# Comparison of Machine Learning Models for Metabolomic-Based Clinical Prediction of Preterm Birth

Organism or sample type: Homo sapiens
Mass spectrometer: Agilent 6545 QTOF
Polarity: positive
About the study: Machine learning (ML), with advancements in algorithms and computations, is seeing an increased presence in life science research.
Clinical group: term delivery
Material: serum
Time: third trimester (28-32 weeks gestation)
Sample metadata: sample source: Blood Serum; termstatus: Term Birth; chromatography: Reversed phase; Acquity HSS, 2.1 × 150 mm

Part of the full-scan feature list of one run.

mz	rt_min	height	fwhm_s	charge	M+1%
203.579	10.38	1.0e3	3	-	-
399.174	10.39	2.7e3	4	1	19
416.164	10.39	1.3e3	4	1	22
354.263	10.39	9.9e2	5	-	-
402.759	10.39	8.9e2	11	-	-
221.117	10.39	7.5e2	3	-	-
249.184	10.39	2.4e3	4	1	22
410.147	10.39	7.8e2	4	-	-
528.408	10.40	9.2e2	4	-	-
533.364	10.41	4.2e3	4	1	23
519.330	10.41	2.5e3	12	2	51
569.299	10.41	1.6e3	3	1	30
333.145	10.41	6.4e2	3	-	-
513.340	10.41	2.3e3	3	-	-
285.152	10.42	4.3e3	4	2	26
576.409	10.42	2.6e3	3	-	-
575.314	10.42	1.3e3	4	1	30
285.203	10.42	1.2e3	4	-	-
484.382	10.42	1.1e3	5	1	32
294.139	10.42	8.3e2	3	2	33
365.134	10.42	7.6e2	5	-	-
587.271	10.42	6.4e2	3	-	-
434.752	10.42	8.3e2	4	2	36
513.244	10.43	1.0e3	3	-	-
516.852	10.43	8.0e2	13	-	-
514.343	10.43	6.6e2	3	-	-
612.322	10.43	6.5e2	6	-	-
341.207	10.43	9.5e2	6	-	-
289.640	10.44	2.2e3	5	2	31
247.226	10.44	1.2e3	4	-	-
440.356	10.44	1.1e3	4	-	-
606.305	10.44	6.6e2	6	-	-
104.106	10.44	1.5e3	6	-	-
290.639	10.44	9.7e2	5	2	36
308.278	10.44	8.0e2	4	-	-
402.258	10.45	1.8e3	13	-	-
781.526	10.45	1.5e3	11	-	-
263.197	10.45	1.3e3	11	-	-
396.330	10.45	8.1e2	5	-	-
281.155	10.46	2.8e3	5	-	-
288.640	10.46	6.9e2	5	-	-
336.309	10.46	6.7e2	4	-	-
480.343	10.46	1.0e3	5	-	-
352.304	10.46	8.0e2	4	-	-
317.207	10.47	8.8e2	6	-	-
291.252	10.47	7.2e2	4	-	-
331.223	10.47	3.0e3	7	-	-
636.403	10.47	6.5e2	13	-	-
545.379	10.48	2.0e3	3	1	30
327.249	10.49	1.8e3	4	1	19
482.359	10.49	1.2e3	6	-	-
249.124	10.50	2.8e3	4	-	-
258.110	10.50	7.5e2	4	-	-
515.212	10.50	6.7e2	3	-	-
277.179	10.50	4.5e3	4	1	20
504.349	10.50	2.6e3	4	1	25
318.062	10.50	1.8e3	4	-	-
503.257	10.50	1.8e3	3	1	24
296.152	10.50	1.4e3	3	-	-
497.241	10.50	1.3e3	3	1	25
165.054	10.50	1.0e3	4	-	-
441.283	10.50	9.5e2	3	-	-
570.376	10.50	8.2e2	4	1	36
316.665	10.50	7.8e2	3	2	45
320.058	10.50	6.6e2	5	-	-
203.106	10.51	4.5e3	4	1	12
199.093	10.51	3.8e3	4	2	28
367.147	10.51	2.2e3	4	1	15
300.089	10.51	2.0e3	4	-	-
178.580	10.51	1.9e3	4	2	22
361.130	10.51	1.7e3	4	1	20
387.209	10.51	9.8e2	3	2	37
418.740	10.51	9.3e2	4	2	53
179.107	10.51	6.3e2	4	-	-
57.069	10.52	3.0e3	4	-	-
259.063	10.52	2.2e3	4	-	-
175.111	10.52	1.2e3	5	-	-
249.626	10.52	9.0e2	4	-	-
614.390	10.52	8.9e2	14	-	-
497.318	10.53	2.5e3	12	1	17
494.840	10.53	9.3e2	13	-	-
497.819	10.54	1.4e3	13	2	31
547.380	10.54	1.3e3	9	-	-
380.244	10.54	8.3e2	8	-	-
737.500	10.56	2.0e3	10	1	35
283.223	10.57	1.8e3	4	1	16
345.202	10.58	1.1e3	4	-	-
592.879	10.59	6.6e2	15	-	-
592.377	10.62	1.1e3	14	-	-
365.134	10.63	4.4e3	7	1	20
475.304	10.63	2.8e3	13	2	49
472.827	10.64	1.1e3	11	2	49
317.207	10.64	7.5e2	6	-	-
399.198	10.64	3.1e3	4	1	22
236.164	10.65	4.6e3	3	1	16
335.182	10.65	1.9e3	4	-	-
142.976	10.65	1.2e3	50	-	-
399.249	10.66	5.0e3	3	1	15
70.991	10.66	1.8e3	104	-	-
161.096	10.66	1.5e3	4	-	-
